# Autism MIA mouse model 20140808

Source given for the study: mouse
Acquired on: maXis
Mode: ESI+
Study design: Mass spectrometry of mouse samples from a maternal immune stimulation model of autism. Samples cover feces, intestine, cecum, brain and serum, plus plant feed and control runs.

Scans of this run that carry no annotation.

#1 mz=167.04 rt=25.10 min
144.58;57
144.00;65
141.49;43
135.57;82
134.57;41
134.50;69
133.98;47
126.57;40
115.06;100
104.56;47

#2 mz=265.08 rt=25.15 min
265.08;64
242.93;62
241.09;76
229.06;64
223.10;79
217.05;55
207.00;55
157.00;76
149.55;55
120.99;100

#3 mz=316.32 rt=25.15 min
316.32;100
302.68;25
299.00;30
293.38;26
284.19;28
278.90;26
278.04;25
274.93;26
258.30;26
198.98;35

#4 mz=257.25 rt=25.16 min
237.17;33
236.97;39
234.95;100
219.94;44
215.10;34
204.10;34
198.93;35
175.53;38
155.14;36
126.98;36

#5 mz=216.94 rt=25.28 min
204.45;43
201.94;42
200.98;46
179.53;39
176.55;46
176.05;68
167.04;100
145.95;40
142.00;89
131.01;41

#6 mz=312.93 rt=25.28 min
313.17;61
312.93;100
311.13;48
295.93;51
294.92;67
279.93;45
276.90;64
273.91;44
222.58;44
150.05;49

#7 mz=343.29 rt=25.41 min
343.30;17
269.92;8
263.14;9
241.23;21
240.23;100
232.98;8
183.17;11
181.66;9
179.21;9
167.06;8

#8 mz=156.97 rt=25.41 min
142.98;72
125.00;39
124.97;94
124.07;65
123.94;36
116.98;38
116.51;38
115.97;100
115.06;37
106.97;58

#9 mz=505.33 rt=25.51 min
505.33;100
503.60;41
503.22;27
466.86;31
434.44;43
357.19;29
254.14;32
253.02;27
198.06;35
155.08;29

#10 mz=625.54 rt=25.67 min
625.55;100
615.88;19
608.11;25
535.77;24
492.81;24
437.23;18
358.21;18
340.42;19
289.95;23
199.13;27

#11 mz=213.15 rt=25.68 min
201.09;59
172.96;49
170.11;48
164.99;58
152.96;47
133.98;88
124.98;100
100.73;46
97.96;50
46.30;52

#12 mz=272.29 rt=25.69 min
272.30;100
270.32;34
253.90;37
235.07;38
234.95;46
230.93;54
222.41;34
158.19;50
148.07;34
99.94;42

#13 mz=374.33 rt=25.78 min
374.33;100
358.43;35
354.89;46
347.98;37
321.88;41
319.86;36
314.97;40
310.60;35
299.90;39
147.96;33

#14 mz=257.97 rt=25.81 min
248.96;35
246.45;35
239.68;35
239.53;35
234.95;100
224.64;40
217.14;37
173.05;44
141.01;38
57.02;34

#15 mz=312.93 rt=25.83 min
312.93;63
304.79;42
299.66;42
298.31;60
294.92;90
293.13;46
278.90;62
276.91;100
269.92;44
111.41;42

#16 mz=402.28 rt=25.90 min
402.28;100
379.90;23
376.37;22
368.46;23
364.86;23
357.89;22
357.03;25
356.26;21
311.14;30
214.94;25

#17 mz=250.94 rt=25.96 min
239.93;49
234.95;100
230.93;26
228.11;22
214.92;23
213.05;24
189.43;25
184.98;26
179.64;24
143.99;25

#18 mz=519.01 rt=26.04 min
519.00;76
507.55;38
507.50;59
498.62;36
498.49;100
489.49;40
488.17;38
483.64;38
460.88;52
133.08;43

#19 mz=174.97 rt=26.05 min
174.97;100
172.96;34
167.99;31
163.06;32
158.50;38
138.95;49
133.98;33
125.98;31
117.93;30
102.01;29

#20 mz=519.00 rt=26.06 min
519.04;28
516.81;28
508.50;28
508.00;34
507.49;100
498.99;39
498.49;92
446.82;32
297.12;31
146.11;27

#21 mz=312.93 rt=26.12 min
312.92;46
308.90;66
299.91;39
294.91;100
276.90;52
266.93;41
265.92;38
258.89;86
231.90;38
174.57;38

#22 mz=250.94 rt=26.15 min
250.94;31
235.00;31
234.95;100
230.94;25
216.94;43
208.42;27
202.94;25
201.94;27
200.95;28
158.92;38

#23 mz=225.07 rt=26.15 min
225.08;40
207.06;100
203.77;38
195.55;39
184.97;60
179.06;49
173.47;42
157.97;69
72.18;40
62.68;42

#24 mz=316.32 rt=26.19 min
316.32;100
314.27;36
298.32;32
274.92;36
270.42;35
258.93;32
248.14;37
245.88;32
239.87;34
221.05;37

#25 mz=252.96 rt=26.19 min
253.17;37
252.95;29
234.95;100
222.04;24
221.93;44
216.94;33
198.93;33
189.16;25
185.45;23
174.98;33

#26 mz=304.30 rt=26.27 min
304.30;100
299.89;17
284.40;17
278.88;17
274.93;20
266.89;18
263.91;19
261.39;17
235.94;17
212.24;23

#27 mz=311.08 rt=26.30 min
311.07;97
306.95;31
298.09;43
294.92;61
291.12;29
290.90;29
280.92;32
276.91;100
270.42;31
118.07;29

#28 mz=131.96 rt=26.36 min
126.97;16
124.97;31
123.96;33
115.97;100
107.46;14
107.39;21
89.22;6
85.27;33
45.97;45

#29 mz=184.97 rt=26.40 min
184.97;27
154.96;24
146.07;24
143.48;25
142.98;39
133.98;100
125.98;38
124.97;42
116.97;27
115.98;26

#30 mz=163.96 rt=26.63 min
164.14;60
163.96;69
155.96;67
154.95;79
148.56;100
137.05;60
120.04;66
117.07;69
116.93;63
115.97;73

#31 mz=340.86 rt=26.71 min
339.36;43
338.34;100
330.21;47
313.45;46
302.99;40
297.92;43
289.39;45
229.07;44
215.88;44
155.22;52

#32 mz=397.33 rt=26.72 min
397.33;100
397.19;33
380.32;34
379.31;79
327.88;36
319.93;43
299.68;38
290.92;34
273.86;32
180.08;35

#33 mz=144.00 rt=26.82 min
133.98;30
133.96;24
133.46;28
131.96;28
125.98;24
121.97;100
120.94;26
106.97;23
103.96;44
57.27;23

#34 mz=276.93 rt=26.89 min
254.44;22
234.95;100
221.93;24
216.98;21
216.94;28
198.96;27
194.91;29
176.98;21
134.94;22
46.71;22

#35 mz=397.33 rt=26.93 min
397.32;65
380.31;31
379.31;100
365.20;31
340.88;25
337.63;24
321.88;27
315.11;20
299.52;23
171.13;20

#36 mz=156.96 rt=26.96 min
157.10;33
143.49;37
135.01;33
134.95;38
133.98;100
115.97;54
106.96;31
106.50;35
70.31;32
62.97;38

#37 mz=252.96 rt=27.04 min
253.18;56
248.93;46
234.96;100
218.94;67
216.94;96
209.10;43
202.96;43
199.93;50
198.93;62
149.13;42

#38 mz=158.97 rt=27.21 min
147.07;59
134.98;55
133.98;100
125.04;55
125.00;56
121.55;57
115.98;50
115.96;57
99.94;49
96.97;49

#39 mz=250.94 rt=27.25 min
235.96;89
234.95;100
231.07;52
220.94;58
218.09;60
216.94;63
198.93;52
169.13;56
166.00;54
109.10;51

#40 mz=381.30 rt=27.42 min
381.29;100
350.53;57
343.01;51
335.54;57
327.24;46
313.22;46
311.97;45
295.25;48
280.24;56
242.93;42

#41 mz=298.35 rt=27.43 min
298.35;100
289.62;33
277.14;41
275.40;31
260.10;35
257.61;31
253.93;78
245.92;33
239.94;43
151.76;33

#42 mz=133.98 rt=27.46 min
133.98;95
124.97;20
120.94;80
118.07;80
116.47;100
115.97;73
112.53;81
108.00;76
74.68;42

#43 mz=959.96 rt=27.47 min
959.97;100
958.01;31
910.58;35
897.57;43
896.41;40
893.04;45
838.99;39
798.65;32
795.09;40
777.00;30

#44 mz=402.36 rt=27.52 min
402.36;56
395.85;25
349.92;23
343.28;23
313.38;24
304.05;23
288.88;23
284.27;47
283.27;100
260.98;26

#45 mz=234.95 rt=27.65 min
234.95;100
220.43;42
219.49;44
216.95;53
214.61;50
213.51;46
211.14;42
199.93;40
199.41;47
155.92;39

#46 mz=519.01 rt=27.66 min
519.32;38
519.22;39
507.50;100
501.40;40
496.61;42
491.35;47
471.83;43
451.15;39
392.45;45
165.09;38

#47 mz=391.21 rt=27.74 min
391.21;100
387.30;19
339.39;23
337.85;20
318.83;18
302.89;27
275.81;28
141.08;18
137.40;18
127.11;21

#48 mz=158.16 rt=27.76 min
148.56;33
143.09;39
142.98;63
134.48;64
134.02;40
133.98;100
124.05;36
115.02;33
106.99;34
106.97;32

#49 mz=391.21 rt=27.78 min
391.21;100
391.16;31
389.20;32
369.20;33
333.36;24
297.90;27
233.93;26
178.26;27
173.01;32
149.02;26

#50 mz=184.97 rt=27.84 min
173.54;38
173.13;39
172.96;37
172.22;49
164.96;37
143.49;46
141.96;54
133.98;100
125.98;39
112.97;39

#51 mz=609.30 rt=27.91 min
609.34;100
606.35;38
606.03;51
533.79;47
528.35;51
519.08;39
479.97;40
331.19;42
237.62;49
146.09;44

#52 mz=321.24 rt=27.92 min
321.24;100
303.49;45
298.94;47
291.40;45
288.91;55
281.40;61
278.15;56
260.91;55
150.91;52
52.18;54

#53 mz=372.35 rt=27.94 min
372.35;100
372.24;30
351.02;27
347.41;24
346.25;25
321.87;24
289.89;40
283.27;51
172.00;23
109.10;26

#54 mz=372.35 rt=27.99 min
372.35;87
358.37;6
354.89;7
312.36;7
305.61;6
284.27;35
283.26;100
268.26;6
237.11;5
209.22;6

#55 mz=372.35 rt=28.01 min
372.35;100
346.39;4
329.99;5
319.59;4
285.70;4
284.27;24
283.26;90
280.37;4
178.13;4
109.10;5

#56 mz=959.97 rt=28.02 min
960.07;21
959.97;100
929.31;24
914.29;21
876.12;27
875.14;20
843.13;22
780.65;18
610.76;18
223.15;28

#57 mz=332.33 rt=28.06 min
332.33;100
329.55;45
302.62;36
300.91;35
299.89;38
274.90;38
264.89;34
169.37;31
168.09;34
91.06;44

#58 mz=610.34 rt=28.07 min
610.37;100
608.25;41
587.08;37
573.82;40
531.56;36
523.42;45
448.80;38
444.74;44
353.30;36
210.12;42

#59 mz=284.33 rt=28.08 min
284.33;100
281.43;5
269.92;11
268.14;5
265.44;5
260.00;6
251.61;5
242.92;7
233.90;6
211.58;5

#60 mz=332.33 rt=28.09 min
332.51;45
332.33;100
332.16;34
329.88;32
293.91;37
258.02;32
240.79;32
239.94;30
105.84;30
102.28;37

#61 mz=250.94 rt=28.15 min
234.95;100
232.93;56
226.95;35
226.93;34
225.46;37
218.44;42
198.93;39
160.42;34
157.96;40
126.02;33

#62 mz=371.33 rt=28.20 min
361.89;27
357.87;25
348.75;23
346.14;22
334.88;27
324.87;23
283.26;34
269.27;48
268.26;100
247.92;22

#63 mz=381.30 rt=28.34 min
381.29;100
362.62;42
353.85;36
337.20;38
335.94;44
332.88;39
296.51;52
276.89;36
271.18;38
203.09;42

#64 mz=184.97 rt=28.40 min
180.13;47
172.96;49
169.08;47
161.09;49
153.96;50
151.06;45
143.99;53
134.49;100
133.98;67
125.98;52

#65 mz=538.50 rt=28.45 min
538.32;31
537.00;40
510.00;33
508.02;32
507.51;44
507.17;30
498.49;100
478.98;31
451.23;35
419.65;30

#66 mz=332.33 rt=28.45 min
332.34;100
330.29;33
310.20;27
296.88;26
295.55;27
240.87;27
240.30;29
231.14;28
196.92;25
184.93;33

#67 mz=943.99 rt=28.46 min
943.99;100
943.61;28
889.07;27
885.88;27
852.61;25
816.97;31
779.94;26
733.26;26
598.79;23
475.53;24

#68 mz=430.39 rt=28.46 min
430.38;100
428.24;41
387.85;33
371.48;33
275.07;41
260.91;29
205.09;29
174.14;30
134.06;52
133.06;34

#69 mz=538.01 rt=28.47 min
535.31;41
516.51;44
510.00;43
507.51;88
498.49;100
489.48;42
484.26;49
355.22;39
352.96;41
203.32;45

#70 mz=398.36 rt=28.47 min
398.39;53
398.36;100
398.33;86
398.25;55
368.28;68
309.28;92
298.80;52
265.84;63
223.94;54
107.08;52

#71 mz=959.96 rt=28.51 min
959.97;100
941.85;24
844.14;24
825.60;37
816.61;23
805.09;27
568.69;30
330.17;30
273.17;22
132.09;30

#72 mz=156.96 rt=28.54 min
152.95;31
147.08;32
143.99;32
142.99;54
142.05;41
133.98;94
125.47;35
124.97;100
121.96;31
116.47;35

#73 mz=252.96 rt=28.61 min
235.96;39
234.95;53
230.92;44
216.94;100
211.93;41
211.13;40
203.14;40
198.01;44
191.45;41
191.01;43

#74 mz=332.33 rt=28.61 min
332.33;100
328.40;43
308.91;49
295.94;37
292.88;91
273.42;49
260.95;37
233.90;42
185.38;43
174.90;39

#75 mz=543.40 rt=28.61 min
516.49;34
511.00;40
508.00;60
507.50;100
498.67;34
498.49;52
491.75;34
484.49;59
480.49;61
141.08;45

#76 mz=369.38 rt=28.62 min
369.38;100
343.86;29
343.56;27
337.87;27
325.33;40
324.33;85
315.85;31
308.88;27
218.90;27
217.29;31

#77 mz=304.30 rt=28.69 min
304.30;100
299.04;27
295.91;31
283.52;30
274.91;27
270.41;32
266.40;27
264.46;28
245.90;31
218.89;27

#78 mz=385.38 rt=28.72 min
385.36;100
330.39;34
330.06;32
329.90;31
325.60;34
325.33;33
324.33;80
297.28;58
219.18;32
132.21;34

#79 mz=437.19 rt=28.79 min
437.20;100
416.12;26
401.86;22
396.89;22
384.86;25
311.91;24
235.09;22
230.13;24
164.15;20
163.08;26

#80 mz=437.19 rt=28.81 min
437.28;45
437.20;100
393.22;40
358.06;47
356.89;47
349.94;57
303.12;42
229.39;45
117.10;38
95.05;38

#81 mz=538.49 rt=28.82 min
519.03;41
507.50;100
498.49;83
491.60;42
459.80;36
451.99;38
442.30;38
404.83;36
326.89;38
166.09;42

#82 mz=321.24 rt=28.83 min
321.25;100
321.15;44
319.22;71
287.16;46
269.14;52
253.38;48
245.60;47
207.12;46
125.99;46
49.84;41

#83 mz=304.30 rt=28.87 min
304.30;100
301.40;57
287.09;53
258.89;53
251.16;57
243.41;67
238.97;57
221.86;64
205.24;62
134.98;56

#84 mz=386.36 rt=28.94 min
386.36;64
384.19;34
374.84;31
373.87;34
297.28;100
297.25;33
256.31;30
191.07;30
151.99;33
151.15;34

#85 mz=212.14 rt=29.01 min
189.48;53
184.12;45
182.94;50
163.01;50
155.92;46
142.98;100
139.93;58
110.98;49
109.10;44
70.41;53

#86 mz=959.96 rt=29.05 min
960.05;19
959.97;100
902.27;27
900.72;19
880.48;27
873.62;19
859.60;20
856.68;20
785.11;28
706.71;26

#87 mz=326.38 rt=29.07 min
326.37;100
289.65;44
261.80;38
258.92;39
253.97;37
242.88;44
220.93;34
209.10;45
186.23;34
185.21;38

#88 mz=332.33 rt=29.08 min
332.33;100
330.38;44
330.00;29
307.43;30
300.90;33
292.66;31
290.89;48
240.27;37
235.13;33
229.19;33

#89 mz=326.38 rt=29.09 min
326.38;100
317.57;30
298.44;26
289.90;30
275.41;22
274.90;24
245.09;22
226.65;24
186.23;23
185.05;24

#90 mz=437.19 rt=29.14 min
437.28;14
437.19;100
395.67;10
392.94;8
369.07;8
319.38;8
262.94;9
246.41;9
233.57;8
232.93;8

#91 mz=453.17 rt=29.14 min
453.17;100
427.73;25
408.00;26
380.83;26
365.91;27
328.05;25
289.84;31
275.84;24
210.12;21
125.91;25

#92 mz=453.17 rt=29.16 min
453.17;100
450.25;12
429.87;16
418.56;12
406.73;12
389.21;15
214.90;13
205.08;13
174.15;16
156.14;13

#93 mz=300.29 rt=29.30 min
300.29;100
289.92;36
286.64;36
281.40;36
276.19;41
259.57;35
254.36;34
228.87;38
203.14;42
185.15;37

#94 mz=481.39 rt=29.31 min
442.23;36
441.22;43
440.58;40
347.44;40
322.23;38
271.05;39
267.27;100
204.11;38
141.08;60
52.63;37

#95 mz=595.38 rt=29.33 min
595.76;35
595.41;52
595.37;100
575.28;38
571.45;38
547.14;37
543.77;42
533.27;48
531.18;50
460.31;36

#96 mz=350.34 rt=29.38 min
350.34;100
329.14;43
322.88;41
307.11;42
294.40;46
292.92;42
291.61;45
282.80;48
278.10;48
264.90;39

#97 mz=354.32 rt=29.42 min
327.24;60
313.29;100
303.12;59
296.28;83
248.94;59
239.94;63
229.97;59
205.55;58
133.10;63
129.10;56

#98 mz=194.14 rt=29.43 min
176.98;30
173.06;41
169.94;28
163.96;34
163.11;28
152.95;38
136.95;30
134.94;100
128.02;29
99.98;29

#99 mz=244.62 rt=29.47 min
241.93;45
230.93;100
223.65;74
221.93;38
221.15;58
212.65;47
212.15;40
210.15;40
194.13;45
174.58;40

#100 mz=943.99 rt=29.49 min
943.99;100
896.64;29
886.13;32
854.61;29
835.61;41
798.70;35
736.68;33
665.69;31
432.86;38
380.17;32
